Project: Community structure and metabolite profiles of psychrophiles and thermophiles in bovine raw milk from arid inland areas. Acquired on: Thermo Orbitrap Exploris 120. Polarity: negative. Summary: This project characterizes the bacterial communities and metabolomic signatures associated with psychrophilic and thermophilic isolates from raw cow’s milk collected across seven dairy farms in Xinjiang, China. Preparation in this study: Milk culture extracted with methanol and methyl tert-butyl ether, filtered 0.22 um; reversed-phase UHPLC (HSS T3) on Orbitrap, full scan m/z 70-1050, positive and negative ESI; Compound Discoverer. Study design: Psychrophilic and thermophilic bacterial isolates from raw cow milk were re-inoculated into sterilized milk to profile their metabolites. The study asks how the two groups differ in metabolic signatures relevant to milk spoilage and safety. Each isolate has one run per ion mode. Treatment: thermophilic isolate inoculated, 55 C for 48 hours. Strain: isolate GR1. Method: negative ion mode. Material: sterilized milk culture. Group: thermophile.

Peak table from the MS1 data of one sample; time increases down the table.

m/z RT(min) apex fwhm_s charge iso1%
833.5162 5.57 1.9e4 1 - -
138.9710 5.57 1.9e4 5 - -
504.0561 5.57 1.7e4 2 - -
151.0405 5.57 1.6e4 5 - -
789.2916 5.58 1.5e5 2 1 74
771.2809 5.58 1.3e5 2 1 67
437.0569 5.58 7.5e4 3 - -
377.1622 5.58 5.9e4 2 - -
597.2284 5.58 4.3e4 1 - -
605.0325 5.58 3.9e4 8 - -
439.0531 5.58 3.2e4 3 - -
849.2586 5.58 2.9e4 1 - -
155.8660 5.58 2.5e4 6 - -
643.3339 5.58 2.2e4 2 - -
719.4274 5.58 2.2e4 1 - -
393.2185 5.58 2.1e4 1 - -
381.2076 5.58 2.0e4 2 - -
519.0151 5.58 4.0e4 3 - -
353.1765 5.58 3.7e4 2 - -
285.0657 5.58 2.5e4 3 - -
537.9887 5.58 2.2e4 8 - -
229.1094 5.58 2.0e4 4 - -
313.1488 5.58 2.0e4 2 - -
257.8198 5.58 1.4e4 3 - -
427.0780 5.59 6.6e4 3 - -
257.2128 5.59 2.8e4 14 - -
330.9197 5.59 2.4e4 14 - -
257.0699 5.59 2.1e4 7 - -
144.9201 5.59 1.8e4 4 - -
166.9990 5.59 1.6e4 2 - -
119.0353 5.59 1.6e4 4 - -
359.0845 5.59 1.1e5 35 - -
657.0129 5.59 3.7e4 24 - -
173.0823 5.59 1.9e4 8 - -
178.0513 5.59 1.8e4 7 - -
314.2425 5.59 1.7e4 2 - -
115.0404 5.59 1.6e4 3 - -
118.9272 5.60 7.0e4 4 - -
194.8562 5.60 2.2e4 8 - -
515.2178 5.60 2.2e4 6 - -
361.0812 5.60 1.9e4 5 - -
688.4947 5.60 1.8e4 3 - -
741.5459 5.60 1.8e4 2 - -
271.2192 5.60 1.6e4 3 - -
335.0521 5.61 6.7e4 3 - -
284.2682 5.61 2.7e4 12 - -
256.0729 5.61 2.3e4 6 - -
466.0290 5.61 2.1e4 3 - -
355.1587 5.61 1.8e4 7 - -
193.0358 5.61 1.8e4 2 - -
150.9982 5.61 1.7e4 5 - -
114.0201 5.61 1.7e4 2 - -
849.1896 5.61 1.6e4 2 - -
343.2495 5.61 1.7e5 4 1 28
114.9352 5.61 1.0e5 1 - -
827.1644 5.61 2.5e4 3 - -
180.0670 5.61 2.5e4 6 - -
495.2742 5.61 2.2e4 3 - -
155.0103 5.61 2.2e4 5 - -
642.2707 5.61 2.1e4 3 - -
258.9997 5.61 1.9e4 4 - -
693.5167 5.61 1.3e4 3 - -
437.2224 5.62 1.6e5 2 1 22
369.1383 5.62 3.6e4 3 - -
334.0512 5.62 2.3e4 9 - -
171.0667 5.62 2.1e4 3 - -
211.0990 5.62 1.7e4 2 - -
457.0255 5.62 1.1e5 34 - -
639.0020 5.62 3.5e4 16 - -
483.0483 5.62 2.8e4 19 - -
816.5755 5.62 2.4e4 4 - -
554.3387 5.62 2.3e4 5 - -
196.8536 5.62 2.2e4 8 - -
648.0937 5.62 2.1e4 5 - -
200.9867 5.62 2.0e4 3 - -
112.0520 5.62 2.0e4 5 - -
328.1141 5.62 1.6e4 2 - -
503.0559 5.63 5.1e4 21 - -
685.4700 5.63 2.8e4 8 - -
429.1982 5.63 2.4e4 8 - -
408.2189 5.63 1.8e4 6 - -
185.0095 5.63 1.7e4 2 - -
143.0354 5.63 2.3e4 6 - -
492.3438 5.63 2.1e4 3 - -
466.0574 5.63 2.1e4 4 - -
674.5157 5.63 1.9e4 3 - -
255.1973 5.63 1.7e4 3 - -
431.1749 5.63 1.7e4 4 - -
433.2371 5.64 5.0e4 8 - -
424.0778 5.64 4.7e4 21 - -
439.2135 5.64 4.5e4 3 - -
993.2092 5.64 3.5e4 2 - -
419.3024 5.64 3.4e4 4 - -
212.1045 5.64 2.4e4 2 - -
849.6511 5.64 2.2e4 6 - -
238.0840 5.64 1.9e4 3 - -
889.4991 5.64 4.0e4 3 - -
763.1523 5.64 3.8e4 3 - -
385.3078 5.64 3.0e4 3 - -
271.1206 5.64 2.5e4 14 - -
